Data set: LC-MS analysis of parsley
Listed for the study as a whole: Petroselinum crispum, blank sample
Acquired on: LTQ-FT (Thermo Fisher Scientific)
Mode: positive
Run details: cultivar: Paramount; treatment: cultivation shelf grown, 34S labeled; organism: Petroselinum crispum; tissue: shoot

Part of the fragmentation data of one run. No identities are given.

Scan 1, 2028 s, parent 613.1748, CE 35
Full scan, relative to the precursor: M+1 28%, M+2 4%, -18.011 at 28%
596.2844 1124,
595.1481 10000,
578.3450 1073,
577.1732 7954,
559.2258 1119,
541.0854 238,
493.0899 457,
475.1730 1112,
457.1624 453,
451.2590 323

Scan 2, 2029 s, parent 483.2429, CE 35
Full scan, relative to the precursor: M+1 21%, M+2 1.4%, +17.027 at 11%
474.0593 853,
465.3262 6523,
381.1529 846,
351.1049 1014,
321.1714 1980,
303.1466 10000,
284.9183 2220,
205.0567 5820,
188.0303 2930,
153.0842 1205

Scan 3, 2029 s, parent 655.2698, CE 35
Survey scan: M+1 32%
432.9363 273,
414.9966 1481,
397.2267 2034,
396.4750 380,
379.2151 624,
351.0963 224,
249.0901 232,
231.0006 221,
205.0382 10000,
188.0897 3418

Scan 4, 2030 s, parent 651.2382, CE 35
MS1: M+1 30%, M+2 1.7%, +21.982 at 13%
633.2937 2047,
615.2933 402,
614.5063 110,
602.9197 138,
565.5857 293,
531.2059 223,
513.1645 107,
489.1483 424,
204.9874 10000,
187.9740 3792

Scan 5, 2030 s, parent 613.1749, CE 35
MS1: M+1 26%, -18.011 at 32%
595.1724 10000,
577.2166 5649,
559.2736 1092,
541.1367 185,
493.0145 273,
475.1672 1077,
457.3330 287,
450.3143 132,
288.1044 134,
287.2092 124

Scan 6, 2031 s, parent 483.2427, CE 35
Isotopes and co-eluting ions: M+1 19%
465.2014 10000,
464.4555 1892,
351.1150 3052,
320.9568 2578,
319.1631 1918,
303.1572 9985,
285.2350 3215,
205.0398 4529,
188.0540 1517,
145.8736 2180

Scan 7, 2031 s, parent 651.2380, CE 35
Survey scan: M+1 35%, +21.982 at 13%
633.2851 1620,
632.4643 268,
615.2281 239,
603.0300 205,
565.4403 157,
561.2551 144,
489.1686 593,
427.0056 217,
205.1086 10000,
188.0334 3613

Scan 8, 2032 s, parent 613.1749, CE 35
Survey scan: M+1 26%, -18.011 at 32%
596.2723 1287,
595.1777 10000,
578.2791 1075,
577.1895 7407,
560.2120 307,
559.2315 1528,
541.1640 279,
493.1229 390,
475.1672 1375,
451.1925 286

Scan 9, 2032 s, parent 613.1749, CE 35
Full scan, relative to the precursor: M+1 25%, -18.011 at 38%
595.2646 10000,
577.2042 5825,
559.3369 762,
541.0214 221,
511.1320 148,
493.1863 168,
492.5762 106,
475.1364 620,
457.1733 249,
450.2861 133

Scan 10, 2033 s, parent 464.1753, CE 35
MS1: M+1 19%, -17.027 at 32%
356.2225 376,
338.8234 9146,
320.8783 10000,
320.1196 1685,
302.8954 900,
302.0557 473,
270.7145 389,
162.8432 2168,
159.0463 369,
144.8867 724

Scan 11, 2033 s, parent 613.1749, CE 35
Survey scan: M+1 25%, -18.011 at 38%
596.3359 1104,
595.1819 10000,
578.2372 1125,
577.1915 7944,
560.2903 509,
559.2054 992,
541.1787 420,
493.1188 414,
475.2126 1007,
457.1532 361

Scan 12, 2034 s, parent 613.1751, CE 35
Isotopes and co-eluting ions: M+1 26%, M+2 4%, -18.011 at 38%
595.1782 10000,
577.2187 5874,
559.2824 977,
541.1993 252,
493.0776 333,
475.2077 864,
457.2799 340,
450.2986 221,
432.9671 198,
288.1354 131

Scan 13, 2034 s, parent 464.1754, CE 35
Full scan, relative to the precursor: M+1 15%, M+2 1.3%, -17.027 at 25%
356.0485 457,
339.0114 8447,
338.2509 1230,
321.0065 10000,
320.3774 3455,
302.9812 763,
302.1358 533,
270.8435 443,
162.9523 2341,
144.9862 966

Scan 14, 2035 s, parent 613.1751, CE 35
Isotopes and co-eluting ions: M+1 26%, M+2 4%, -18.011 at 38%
596.2845 1165,
595.1566 10000,
578.1530 663,
577.1841 7236,
559.2245 1035,
492.9466 324,
475.1854 1694,
457.1905 272,
450.9821 323,
433.0464 287

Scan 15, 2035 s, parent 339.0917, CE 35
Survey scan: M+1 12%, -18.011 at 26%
321.0702 10000,
320.3606 3018,
311.1780 734,
303.1153 1721,
295.1632 608,
291.1327 2081,
261.0815 1727,
176.9095 708,
162.9290 1481,
159.0162 676

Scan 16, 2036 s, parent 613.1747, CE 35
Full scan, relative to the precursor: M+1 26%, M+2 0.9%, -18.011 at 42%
595.1669 10000,
577.2891 6172,
559.3172 873,
541.1247 234,
511.2725 146,
493.1693 355,
475.2233 878,
457.2366 364,
450.3690 132

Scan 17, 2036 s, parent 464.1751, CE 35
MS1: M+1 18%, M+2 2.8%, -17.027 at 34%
356.2318 366,
338.8700 8721,
320.8841 10000,
320.1569 1936,
302.9783 783,
302.0055 393,
288.0828 357,
252.9549 410,
162.8494 2225,
145.0221 714

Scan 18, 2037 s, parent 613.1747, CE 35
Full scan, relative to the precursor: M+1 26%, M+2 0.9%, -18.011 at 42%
596.2779 1311,
595.1462 10000,
578.2020 859,
577.2164 6660,
560.2857 183,
559.2148 1147,
493.0312 471,
475.1735 1390,
457.1805 208,
451.0738 199

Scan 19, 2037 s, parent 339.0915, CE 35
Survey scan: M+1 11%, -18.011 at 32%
321.0668 10000,
320.3452 1963,
311.2605 710,
303.2042 1763,
295.1632 563,
291.2033 2178,
261.0338 1582,
177.0524 497,
162.8737 1248,
158.9523 435

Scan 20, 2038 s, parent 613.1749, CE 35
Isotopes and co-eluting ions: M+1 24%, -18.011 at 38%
595.1519 10000,
577.2089 6494,
559.2128 900,
541.2493 206,
511.3094 167,
475.2020 803,
457.2746 353

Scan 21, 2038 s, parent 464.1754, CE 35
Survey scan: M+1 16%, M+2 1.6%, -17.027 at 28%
446.4727 746,
356.1935 480,
339.0042 9346,
338.1670 894,
320.9390 10000,
320.2262 2416,
302.9515 814,
302.0737 694,
163.0035 2494,
144.8859 787

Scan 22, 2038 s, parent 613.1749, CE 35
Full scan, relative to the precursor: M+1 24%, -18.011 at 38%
596.2752 765,
595.1730 10000,
578.1520 381,
577.2152 6543,
559.2250 1003,
541.1879 264,
493.1053 529,
475.1213 1031,
457.3134 221,
408.2070 212

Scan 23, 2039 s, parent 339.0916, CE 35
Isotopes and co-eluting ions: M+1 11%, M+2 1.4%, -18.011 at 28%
320.9348 10000,
311.1664 627,
303.1096 1511,
295.1831 401,
291.1198 1903,
285.0762 369,
260.9977 2260,
177.1508 437,
163.1234 497,
144.8999 371

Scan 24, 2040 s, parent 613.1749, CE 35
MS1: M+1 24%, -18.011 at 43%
595.1877 10000,
577.1957 6475,
559.2345 919,
541.1921 291,
493.0182 332,
475.2294 1026,
457.2469 378,
433.2939 142

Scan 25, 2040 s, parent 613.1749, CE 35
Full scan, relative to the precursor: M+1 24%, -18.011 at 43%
596.2068 712,
595.1626 10000,
578.1285 520,
577.2062 6870,
559.2568 1302,
541.1580 254,
493.0118 367,
475.1227 1276,
457.1874 304,
451.1395 186

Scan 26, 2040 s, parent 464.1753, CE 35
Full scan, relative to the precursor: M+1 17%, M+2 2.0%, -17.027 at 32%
446.4774 438,
356.1241 450,
338.9185 8804,
338.2518 1461,
321.0124 10000,
320.2988 3987,
302.9387 978,
302.0432 739,
162.9345 2644,
144.9680 896

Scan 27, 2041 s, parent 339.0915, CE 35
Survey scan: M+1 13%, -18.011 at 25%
321.2382 10000,
311.2495 969,
303.3042 1791,
297.1984 660,
295.1373 616,
291.0791 1718,
261.0537 1462,
162.9812 909,
159.0526 582,
145.0560 421

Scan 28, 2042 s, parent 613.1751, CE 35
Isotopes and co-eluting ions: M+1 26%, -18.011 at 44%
596.1823 1377,
595.1548 10000,
578.2071 867,
577.1821 7300,
559.2224 1429,
493.0059 467,
475.1009 1475,
457.2522 392,
451.1411 330,
390.2671 288

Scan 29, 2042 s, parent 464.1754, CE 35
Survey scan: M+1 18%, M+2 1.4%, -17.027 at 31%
446.3769 510,
356.1894 517,
339.0761 6680,
320.9826 10000,
320.1458 1691,
302.9535 795,
302.0095 869,
270.8826 450,
162.9747 2289,
144.9969 1002

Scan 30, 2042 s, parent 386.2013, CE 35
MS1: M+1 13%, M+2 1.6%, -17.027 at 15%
368.8572 5400,
368.2461 2123,
295.1290 10000,
258.7431 4148,
257.8025 711,
236.9999 2778,
206.8618 815,
162.9725 591,
133.0274 501,
114.9920 1038

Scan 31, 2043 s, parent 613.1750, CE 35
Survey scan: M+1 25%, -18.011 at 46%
595.2318 10000,
577.1923 6348,
559.1852 726,
541.2900 193,
511.3151 128,
493.0503 187,
475.1904 952,
457.2333 310,
450.3513 145,
433.4094 123

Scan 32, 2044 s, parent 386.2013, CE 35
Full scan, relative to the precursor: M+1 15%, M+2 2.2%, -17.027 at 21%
368.6739 5371,
367.2989 498,
294.9300 10000,
293.8745 635,
258.7855 3442,
257.9120 665,
236.9762 2150,
206.8031 682,
132.9978 377,
114.9043 989

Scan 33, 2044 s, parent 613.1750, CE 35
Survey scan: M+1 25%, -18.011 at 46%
596.2268 1929,
595.1544 10000,
578.2985 1266,
577.2667 7725,
559.1509 1482,
541.1701 355,
475.2302 1134,
457.2930 439,
429.3350 411,
408.2259 367

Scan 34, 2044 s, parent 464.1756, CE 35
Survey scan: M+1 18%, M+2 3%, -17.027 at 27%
446.7492 521,
428.8049 362,
356.2293 410,
338.8765 7954,
320.8678 10000,
320.0858 1156,
303.0195 573,
302.0793 671,
163.0041 1741,
145.0233 761

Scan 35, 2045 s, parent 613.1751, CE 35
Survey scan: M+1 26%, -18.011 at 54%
595.1580 10000,
577.2473 6221,
559.2763 1202,
541.1571 232,
499.1631 137,
493.0712 327,
481.2719 123,
475.1544 964,
457.2385 320,
288.1946 156

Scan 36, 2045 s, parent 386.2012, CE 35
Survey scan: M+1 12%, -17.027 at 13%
368.7885 5054,
368.0826 1932,
294.9959 10000,
294.3174 1729,
258.9010 3540,
258.0454 693,
236.8124 2803,
206.9739 760,
132.9932 440,
114.9585 850

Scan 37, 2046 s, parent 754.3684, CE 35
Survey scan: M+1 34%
736.5579 3550,
733.2849 8638,
729.7976 10000,
718.5768 2361,
621.4989 5210,
578.2391 2480,
574.2397 2524,
426.4432 2739,
339.1108 3975,
284.1578 3315

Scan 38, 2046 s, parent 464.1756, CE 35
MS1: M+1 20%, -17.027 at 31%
446.8415 285,
356.2057 388,
338.8372 7769,
320.9756 10000,
320.0391 1254,
302.8799 616,
270.8845 304,
162.9214 2100,
158.9266 263,
144.9972 637

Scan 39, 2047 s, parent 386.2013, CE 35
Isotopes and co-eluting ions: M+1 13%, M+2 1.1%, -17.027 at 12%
368.6726 6006,
294.9568 10000,
294.2656 1245,
258.7954 3779,
254.1589 424,
240.9925 380,
236.9301 2073,
236.2587 435,
206.8729 746,
114.9599 911

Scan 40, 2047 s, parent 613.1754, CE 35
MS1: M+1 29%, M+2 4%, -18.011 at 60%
595.1562 10000,
577.1882 5996,
576.5713 521,
559.1924 1229,
541.1207 256,
493.0328 275,
475.2526 584,
457.3162 460,
428.9872 247,
288.2029 233

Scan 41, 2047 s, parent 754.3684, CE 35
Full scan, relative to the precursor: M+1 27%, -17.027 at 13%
736.8311 9038,
720.3188 8389,
710.7113 10000,
653.6705 4287,
592.4624 3542,
591.6856 6406,
586.4261 2556,
525.1214 2378,
294.8650 2671,
283.9101 3086

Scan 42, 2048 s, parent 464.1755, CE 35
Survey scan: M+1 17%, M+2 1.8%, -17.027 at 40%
446.4599 528,
356.2037 396,
338.9177 7852,
338.2659 1260,
320.9207 10000,
320.2508 1896,
302.9384 802,
288.1353 366,
162.9108 2083,
145.0028 766

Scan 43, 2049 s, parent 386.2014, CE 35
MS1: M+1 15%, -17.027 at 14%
368.7324 7285,
367.8848 2018,
295.1236 10000,
258.8065 5215,
257.7866 598,
237.0453 2622,
162.9346 547,
150.0845 457,
133.0643 440,
114.9907 963

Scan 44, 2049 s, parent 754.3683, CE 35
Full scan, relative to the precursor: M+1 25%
736.2516 4260,
704.6212 5376,
687.6930 10000,
680.8533 7495,
661.6302 4629,
634.1327 7227,
624.2809 8262,
613.6279 4817,
413.2495 7891,
274.2034 3799

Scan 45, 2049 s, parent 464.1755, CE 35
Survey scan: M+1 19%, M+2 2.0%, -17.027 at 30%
446.4765 470,
356.1974 401,
338.9113 6606,
338.2961 1111,
320.9306 10000,
320.1237 1143,
303.0456 629,
270.8587 366,
162.8837 1869,
144.9822 690

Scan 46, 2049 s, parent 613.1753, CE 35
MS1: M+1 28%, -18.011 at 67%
595.1557 10000,
577.1987 6108,
559.3201 923,
475.1830 950,
457.2116 206,
450.2604 199,
427.9697 258,
427.3675 200,
288.1713 228,
287.1777 395

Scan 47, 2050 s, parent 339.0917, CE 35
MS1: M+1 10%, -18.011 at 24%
322.1821 433,
321.0310 10000,
311.2566 1305,
303.1961 1898,
295.3040 389,
291.1482 781,
260.9454 615,
177.0465 605,
162.9386 1175,
147.1298 380

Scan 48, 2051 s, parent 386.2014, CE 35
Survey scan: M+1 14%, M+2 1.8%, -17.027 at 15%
368.7084 6909,
295.0508 10000,
258.7587 4282,
258.0428 420,
241.0143 415,
236.8613 2717,
207.0012 649,
162.9292 351,
132.9558 490,
114.9058 939

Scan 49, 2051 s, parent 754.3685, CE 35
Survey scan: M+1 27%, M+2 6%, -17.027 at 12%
745.1153 6128,
736.1287 6211,
710.6387 5049,
592.1492 10000,
574.2822 3962,
530.3519 4407,
484.3944 3542,
445.1462 6602,
387.2036 4138,
316.3022 3013

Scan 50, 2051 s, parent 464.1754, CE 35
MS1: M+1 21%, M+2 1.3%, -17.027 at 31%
356.2202 358,
339.0505 6353,
338.3536 1536,
320.8394 10000,
319.7016 634,
303.1156 503,
284.9297 340,
270.9066 406,
162.9437 1903,
145.0227 764

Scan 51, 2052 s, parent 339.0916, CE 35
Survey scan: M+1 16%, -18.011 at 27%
321.3153 10000,
311.1103 3318,
303.2231 2490,
295.2168 839,
292.9985 1226,
285.1456 1146,
261.0228 1046,
176.8942 1107,
162.9887 1404,
147.0381 789

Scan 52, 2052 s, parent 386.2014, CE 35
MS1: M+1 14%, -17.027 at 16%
368.7284 5708,
368.0139 1638,
295.0856 10000,
258.7525 4556,
240.9814 507,
236.9783 2512,
206.9442 932,
162.8999 563,
132.9738 407,
114.9373 965

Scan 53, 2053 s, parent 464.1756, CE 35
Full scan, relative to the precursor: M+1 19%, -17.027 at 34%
428.7492 277,
356.0878 465,
339.1156 5908,
320.9674 10000,
320.2264 1387,
303.0755 662,
302.3120 350,
288.0783 286,
162.8788 2300,
144.9652 887

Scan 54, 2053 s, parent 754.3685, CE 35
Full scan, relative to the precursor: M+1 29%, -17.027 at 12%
744.9598 10000,
736.0787 9072,
647.9144 5161,
622.5521 5664,
567.1408 2438,
532.5293 5962,
496.1018 2275,
459.9779 2844,
385.4485 2734,
373.1310 5112

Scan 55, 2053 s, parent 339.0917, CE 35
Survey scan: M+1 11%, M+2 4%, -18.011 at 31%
321.1593 10000,
311.1386 1688,
309.1413 881,
303.2814 2969,
296.3358 715,
289.1015 867,
281.2759 668,
273.2649 884,
177.0615 1102,
162.9628 1329

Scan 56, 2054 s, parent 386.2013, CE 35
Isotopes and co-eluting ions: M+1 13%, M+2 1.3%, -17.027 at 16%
368.7147 4570,
367.8216 911,
294.8762 10000,
258.9405 2788,
258.1851 809,
236.9226 2057,
206.8959 737,
162.8504 422,
132.9500 355,
114.9829 895

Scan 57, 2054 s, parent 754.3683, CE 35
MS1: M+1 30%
737.3721 4236,
719.3445 3687,
711.8006 6851,
654.5545 3560,
638.9110 7812,
615.1434 10000,
595.3849 3013,
522.1348 6011,
511.3708 3225,
425.9030 3340

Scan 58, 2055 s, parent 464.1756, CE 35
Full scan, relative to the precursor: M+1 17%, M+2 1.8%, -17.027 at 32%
446.6533 457,
356.1413 635,
338.8523 10000,
321.0309 9824,
320.3646 3086,
303.0500 574,
288.1888 334,
252.9930 348,
162.8846 2411,
144.9642 778

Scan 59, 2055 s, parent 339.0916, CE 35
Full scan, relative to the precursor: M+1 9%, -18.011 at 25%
321.1670 10000,
311.1952 2622,
309.1660 765,
303.1786 2764,
297.0261 1528,
294.9681 998,
289.1461 806,
285.3040 1449,
205.1152 644,
162.9373 1637

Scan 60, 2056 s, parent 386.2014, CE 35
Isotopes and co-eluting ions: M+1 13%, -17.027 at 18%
368.8403 4985,
368.1447 1385,
294.9191 10000,
294.1921 1169,
258.8712 3296,
257.9771 592,
236.8874 2766,
206.9753 755,
132.9834 391,
114.9460 1194

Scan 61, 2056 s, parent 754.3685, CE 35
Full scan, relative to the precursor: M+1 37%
744.6697 3350,
736.1843 4897,
676.2791 4084,
625.5696 3022,
608.5512 3345,
607.3833 3589,
592.1942 10000,
565.2308 3264,
511.1630 3994,
388.2004 3926

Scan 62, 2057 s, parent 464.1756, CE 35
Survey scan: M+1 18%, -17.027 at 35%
446.8598 279,
356.1077 380,
338.9588 6479,
338.2884 956,
320.7899 10000,
302.9695 544,
288.0739 298,
270.9738 277,
162.8651 1882,
144.8986 674

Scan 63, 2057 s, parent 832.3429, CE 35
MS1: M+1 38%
816.6862 5283,
814.4301 2715,
801.0664 3708,
796.0432 4429,
715.4739 4175,
666.2593 5571,
648.5675 10000,
601.3025 2483,
584.6688 2659,
418.3792 4019

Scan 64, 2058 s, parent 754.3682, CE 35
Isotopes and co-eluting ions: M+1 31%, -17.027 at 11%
724.3162 2153,
721.8104 6787,
625.6005 2737,
616.3660 10000,
585.3549 4309,
580.3178 8706,
536.2473 4395,
504.2270 3108,
444.9707 2629,
346.3406 2316

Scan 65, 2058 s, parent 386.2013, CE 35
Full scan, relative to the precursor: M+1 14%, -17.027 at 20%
368.7327 4910,
368.0466 989,
294.8621 10000,
258.7974 3025,
258.1225 538,
237.0239 1840,
206.8155 748,
162.9564 330,
132.9674 316,
114.9855 848

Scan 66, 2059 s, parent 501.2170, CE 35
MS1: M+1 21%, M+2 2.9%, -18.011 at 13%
483.2919 6787,
482.3323 2419,
465.5509 2087,
456.0788 2390,
441.1160 1178,
426.7379 1182,
422.3126 1663,
368.7683 1295,
325.0245 10000,
265.0016 1229

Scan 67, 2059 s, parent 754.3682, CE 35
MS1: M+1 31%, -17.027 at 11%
739.6983 10000,
667.3782 2720,
651.1290 1979,
648.1517 1733,
640.3065 2070,
623.3588 5405,
600.5890 1433,
458.1014 1567,
416.5019 1714,
407.3414 1219

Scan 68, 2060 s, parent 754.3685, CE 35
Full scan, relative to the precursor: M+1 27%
744.1099 4309,
736.3231 10000,
678.1616 6792,
639.5255 8726,
624.9809 8027,
595.9035 2009,
592.2820 5068,
574.2643 4192,
493.3651 1827,
323.3433 3716

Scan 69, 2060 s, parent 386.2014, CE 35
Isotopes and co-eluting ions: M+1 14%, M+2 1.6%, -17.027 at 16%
368.7813 4329,
368.1072 1257,
367.2297 329,
294.8713 10000,
258.9103 3176,
258.0996 383,
236.8055 2382,
206.9485 734,
162.9464 321,
114.9801 865

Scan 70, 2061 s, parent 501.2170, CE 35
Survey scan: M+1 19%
483.4313 9580,
482.5145 6235,
473.6668 2837,
457.3189 1887,
446.6866 2106,
427.1504 2729,
393.1526 2188,
354.8924 1871,
337.3155 2236,
325.0609 10000

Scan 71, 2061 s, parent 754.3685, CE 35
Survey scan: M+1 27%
727.0661 7280,
711.5743 7886,
640.5449 7231,
633.6470 6577,
606.7285 4719,
593.4177 8262,
580.1955 5752,
570.6188 10000,
477.5386 4370,
359.3456 7622

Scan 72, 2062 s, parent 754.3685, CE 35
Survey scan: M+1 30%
709.3665 3879,
682.7162 2498,
639.2410 10000,
591.6057 2336,
573.1899 3044,
521.5675 2377,
494.2683 1874,
405.2487 3369,
268.1183 1785,
254.2417 2771

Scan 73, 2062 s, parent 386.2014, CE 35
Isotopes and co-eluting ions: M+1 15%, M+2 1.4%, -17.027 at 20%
368.6804 5122,
294.9134 10000,
294.1730 1360,
258.8071 3379,
240.9949 396,
236.8502 2507,
206.9867 629,
162.9332 487,
132.9380 341,
114.9794 1000

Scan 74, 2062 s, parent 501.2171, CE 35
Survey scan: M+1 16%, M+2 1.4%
491.4198 1454,
484.4850 4014,
483.2810 10000,
476.5452 1592,
464.6829 2546,
455.0725 1234,
427.4189 2454,
414.2162 2499,
339.1531 1787,
325.0489 5977

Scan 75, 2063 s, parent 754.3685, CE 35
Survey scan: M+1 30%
737.3633 8989,
730.9692 5269,
720.3895 5444,
717.1018 6274,
640.4571 4678,
636.5604 3020,
593.5745 1815,
570.5893 10000,
547.0941 3330,
498.4180 1879

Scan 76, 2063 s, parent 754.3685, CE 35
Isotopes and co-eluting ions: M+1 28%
737.6452 2505,
693.6750 1437,
692.5330 2727,
645.6564 1747,
639.1469 10000,
565.3461 3027,
560.8755 2720,
472.8959 980,
397.8121 2930,
286.1521 3611

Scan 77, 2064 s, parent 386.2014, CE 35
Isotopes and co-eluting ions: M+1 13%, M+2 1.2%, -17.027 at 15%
368.7328 4185,
367.8685 1108,
294.8849 10000,
258.8996 2905,
258.1497 482,
236.8871 1759,
236.2733 412,
207.0014 545,
162.8111 439,
114.9619 908

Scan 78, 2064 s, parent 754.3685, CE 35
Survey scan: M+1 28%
737.3215 3599,
734.2704 10000,
719.1110 2140,
716.4636 1342,
640.1821 3416,
639.3389 1493,
540.4855 1377,
451.8549 1259,
430.3176 1375,
396.9508 1283

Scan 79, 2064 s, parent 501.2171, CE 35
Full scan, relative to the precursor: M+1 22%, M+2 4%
492.2151 1686,
483.3968 10000,
482.4866 3640,
427.2251 3760,
414.1752 2852,
396.9418 1909,
335.1637 1793,
325.0407 4736,
283.2565 2374,
265.1664 2034

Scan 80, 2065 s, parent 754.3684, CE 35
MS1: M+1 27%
736.0952 4993,
690.4708 3584,
666.3353 2605,
647.9837 5352,
639.4116 10000,
578.4372 3833,
504.7125 4734,
427.0814 4956,
329.2472 3103,
250.2772 2263

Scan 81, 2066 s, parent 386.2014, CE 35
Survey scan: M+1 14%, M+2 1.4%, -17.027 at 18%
368.7271 5400,
367.9041 1404,
294.9785 10000,
294.3416 2228,
258.8577 3228,
258.2252 1274,
236.9912 2786,
206.8907 1009,
162.8902 471,
114.9022 993

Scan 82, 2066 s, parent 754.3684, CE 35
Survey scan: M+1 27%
737.0222 8389,
723.6332 10000,
697.1578 4324,
664.2347 2375,
640.3770 6538,
575.1158 2267,
570.8468 4319,
570.1476 2190,
476.3407 2273,
424.9047 2319

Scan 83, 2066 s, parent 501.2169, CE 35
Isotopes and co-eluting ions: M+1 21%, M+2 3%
483.1155 10000,
482.2185 2864,
465.0817 1511,
457.1977 1510,
455.4985 1974,
384.6860 1707,
369.2615 1637,
337.0302 1569,
325.1312 2615,
265.1320 2039

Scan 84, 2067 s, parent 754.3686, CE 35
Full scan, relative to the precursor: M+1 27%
737.7615 1426,
736.5060 5688,
722.6270 1608,
717.1779 3196,
710.3498 4043,
639.3412 10000,
596.3428 3662,
572.2581 2401,
560.3298 1903,
457.3297 1545

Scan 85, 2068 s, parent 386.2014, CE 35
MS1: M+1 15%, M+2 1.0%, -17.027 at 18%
368.6593 7886,
295.1221 10000,
258.8584 4858,
257.8828 718,
240.9996 501,
236.8658 3545,
207.0262 714,
162.9468 632,
132.9890 558,
114.9977 1174

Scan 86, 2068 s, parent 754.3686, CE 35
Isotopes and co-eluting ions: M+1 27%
743.8168 2866,
737.3632 2250,
724.4423 3989,
668.8876 2754,
659.5143 2092,
640.7075 2837,
640.0886 10000,
618.9550 4424,
570.5978 7046,
536.3608 2527

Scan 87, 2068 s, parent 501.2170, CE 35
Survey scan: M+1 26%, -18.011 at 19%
484.3266 1548,
483.3494 10000,
465.3184 1332,
457.0507 2468,
455.2595 1473,
427.2423 2629,
367.2261 1814,
339.3506 1882,
325.1123 3279,
317.1554 2034

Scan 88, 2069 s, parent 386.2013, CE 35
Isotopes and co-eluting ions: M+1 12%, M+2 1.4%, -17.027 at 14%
368.7068 4861,
368.0224 1020,
294.8674 10000,
258.8411 3503,
257.7657 398,
236.9298 2045,
236.1742 452,
206.9352 749,
162.8953 490,
114.9859 840

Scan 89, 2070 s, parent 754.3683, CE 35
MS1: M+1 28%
746.5216 817,
736.2397 1082,
683.9825 972,
658.2071 463,
639.3617 10000,
611.6371 1005,
573.4707 407,
524.6251 906,
504.3383 700,
427.3554 882

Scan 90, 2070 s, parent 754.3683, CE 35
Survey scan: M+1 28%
743.6553 9766,
737.3078 5864,
730.2383 10000,
724.9503 3433,
721.9011 3308,
640.3433 6294,
623.1193 3354,
600.0937 4060,
575.0689 2812,
373.3047 2469

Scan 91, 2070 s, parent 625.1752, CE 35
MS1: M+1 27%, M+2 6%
463.1614 185,
301.1343 10000,
286.1660 698

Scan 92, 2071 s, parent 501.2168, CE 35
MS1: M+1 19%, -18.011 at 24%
483.2287 10000,
465.4453 1554,
457.3917 1373,
455.5539 1562,
453.1852 1749,
427.6535 1279,
415.4196 1263,
413.3339 1539,
369.2982 2233,
325.0932 2072

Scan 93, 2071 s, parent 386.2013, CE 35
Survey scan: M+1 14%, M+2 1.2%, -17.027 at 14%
368.7884 5508,
367.6631 1097,
294.8690 10000,
258.8716 3425,
257.8653 475,
254.1105 390,
236.9682 2236,
206.7779 800,
162.9614 406,
114.9451 903

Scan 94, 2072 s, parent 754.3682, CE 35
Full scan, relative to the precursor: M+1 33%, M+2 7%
740.1416 1584,
736.3492 1779,
724.7261 775,
718.4794 594,
701.5281 634,
639.4593 10000,
544.6614 667,
460.4907 1023,
392.9985 561,
345.1871 709

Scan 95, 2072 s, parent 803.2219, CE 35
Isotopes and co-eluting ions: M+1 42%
785.4066 922,
784.4139 1669,
674.5208 1320,
641.2217 7280,
640.6030 1018,
620.4179 641,
535.1658 804,
479.1884 10000,
317.1167 3135,
287.0798 652

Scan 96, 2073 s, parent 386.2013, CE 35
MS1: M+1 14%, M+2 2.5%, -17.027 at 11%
367.2635 684,
294.8617 10000,
258.9118 2898,
258.2957 509,
240.7974 455,
236.9599 2018,
224.1418 502,
223.0431 778,
206.8087 826,
114.9001 818

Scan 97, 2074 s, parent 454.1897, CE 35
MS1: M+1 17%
436.1974 1177,
435.4243 299,
417.9662 194,
407.1693 253,
292.0806 417,
274.0574 10000,
256.0821 1316,
179.9690 1160,
161.9928 805,
133.0724 310

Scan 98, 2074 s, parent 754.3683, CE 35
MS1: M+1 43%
736.3165 750,
725.4935 692,
722.8803 1392,
709.3853 897,
687.7800 975,
661.6556 634,
639.3117 10000,
613.6041 889,
456.3935 595,
303.9389 685

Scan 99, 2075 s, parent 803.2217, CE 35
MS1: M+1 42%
788.0902 1648,
785.3969 2673,
784.3607 3398,
767.1920 1295,
749.3547 2258,
710.2953 1493,
640.9800 8257,
479.2062 10000,
401.2308 1196,
317.1761 5107

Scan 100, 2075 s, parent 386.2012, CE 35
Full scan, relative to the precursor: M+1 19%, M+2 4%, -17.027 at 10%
368.6544 6519,
367.6978 1620,
340.2239 688,
294.9127 10000,
294.1089 952,
258.8728 4272,
236.8864 2109,
224.1441 1436,
223.0266 844,
206.8165 797

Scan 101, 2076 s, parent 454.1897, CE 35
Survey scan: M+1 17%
436.1673 1055,
435.3953 499,
418.5010 159,
407.1388 159,
292.0125 588,
274.0582 10000,
256.1222 1163,
179.9672 996,
162.0016 921,
133.0111 294

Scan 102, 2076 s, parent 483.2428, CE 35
465.3098 10000,
464.6989 2439,
447.2912 712,
446.2082 165,
439.3625 306,
429.1606 374,
399.3169 938,
335.2745 220,
321.2544 407,
147.0616 219

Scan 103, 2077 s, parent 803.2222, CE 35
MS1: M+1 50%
785.5776 4160,
784.4607 3433,
764.7482 2006,
641.1149 10000,
566.4016 1874,
538.2971 1677,
479.1324 8496,
353.3674 1459,
317.1495 3184,
301.2635 1587

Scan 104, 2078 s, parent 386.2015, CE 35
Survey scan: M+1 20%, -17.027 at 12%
367.8120 1309,
341.2332 875,
340.1546 966,
295.0486 10000,
258.7923 4119,
236.9816 1980,
224.1469 2269,
223.1154 950,
163.0500 546,
114.9880 721

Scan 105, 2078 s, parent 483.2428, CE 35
473.5579 149,
465.3596 10000,
464.5168 1138,
447.3283 464,
439.3504 391,
429.2870 461,
399.2978 723,
321.1374 312,
308.9251 231,
147.0133 253

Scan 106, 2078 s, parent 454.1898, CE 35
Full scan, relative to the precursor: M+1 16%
436.1862 1199,
435.4203 319,
418.2661 143,
292.2386 250,
274.0788 10000,
256.1096 1203,
238.9474 154,
180.1055 1018,
161.9888 918,
133.0176 256

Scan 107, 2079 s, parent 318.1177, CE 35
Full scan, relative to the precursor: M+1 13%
300.7766 970,
299.9922 1489,
290.2454 189,
195.1255 132,
180.1500 112,
156.0320 10000,
139.0714 1388,
138.0404 664,
126.0618 230,
110.1267 155

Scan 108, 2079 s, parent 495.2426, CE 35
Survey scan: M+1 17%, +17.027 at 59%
486.1169 1136,
477.2154 5854,
463.1995 738,
449.1644 916,
441.2586 764,
433.4579 734,
430.7366 1779,
405.9151 756,
357.1069 1179,
333.1477 10000

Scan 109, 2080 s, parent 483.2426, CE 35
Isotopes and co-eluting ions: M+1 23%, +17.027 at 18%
465.1863 10000,
447.0944 415,
439.1962 428,
429.2993 180,
399.3233 514,
350.6715 155,
333.1707 122,
321.1364 186,
308.9148 164,
147.0163 170

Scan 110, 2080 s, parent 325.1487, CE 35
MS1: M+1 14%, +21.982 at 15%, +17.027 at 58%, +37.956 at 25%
307.0360 1378,
277.1029 125,
269.1749 2051,
268.1831 10000,
261.0333 124,
212.1476 304,
162.9652 228

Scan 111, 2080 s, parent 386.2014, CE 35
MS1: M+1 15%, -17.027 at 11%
376.9622 1209,
367.7190 1238,
341.3309 1349,
340.0945 1220,
295.1219 10000,
259.0395 4219,
237.1031 2472,
224.0470 3694,
223.0160 1737,
114.9646 873

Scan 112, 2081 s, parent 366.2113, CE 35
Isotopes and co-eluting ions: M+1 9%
348.3188 10000,
347.1762 836,
331.1434 5928,
313.1896 3093,
295.0820 590,
190.9499 850,
169.0156 1971,
151.0175 648,
133.0007 2546,
123.1134 1180

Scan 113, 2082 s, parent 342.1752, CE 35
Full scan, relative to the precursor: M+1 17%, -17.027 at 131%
324.7911 6406,
324.1493 6089,
323.1710 10000,
297.1810 589,
207.0665 920,
180.0287 3562,
178.9326 5020,
162.9741 4663,
134.9676 197,
117.0105 750

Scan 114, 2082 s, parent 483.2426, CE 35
473.9010 195,
465.2879 10000,
447.2849 437,
439.3122 543,
429.2773 266,
399.2736 692,
335.2139 186,
321.2552 300,
309.1253 236,
147.0653 354

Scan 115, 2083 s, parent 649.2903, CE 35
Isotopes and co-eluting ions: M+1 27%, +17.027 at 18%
640.3138 3159,
630.9147 6753,
630.1794 7803,
617.5087 3521,
603.9174 6235,
588.4904 4709,
576.9824 10000,
520.4775 3325,
473.7697 3271,
473.0976 5566

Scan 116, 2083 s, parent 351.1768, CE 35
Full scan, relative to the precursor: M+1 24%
333.2101 608,
292.1636 159,
266.1121 10000,
248.1547 2126,
214.1151 193

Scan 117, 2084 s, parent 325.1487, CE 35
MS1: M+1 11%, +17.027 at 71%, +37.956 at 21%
306.9835 996,
297.2170 103,
269.2520 2031,
268.1867 10000,
212.1545 321,
162.9723 285

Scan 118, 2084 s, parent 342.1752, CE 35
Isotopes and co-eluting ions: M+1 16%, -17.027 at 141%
324.9764 5166,
324.2300 9595,
323.1501 10000,
297.1266 541,
208.1892 269,
207.0848 1082,
179.9960 3958,
178.9965 6289,
162.9604 6406,
117.0174 1032
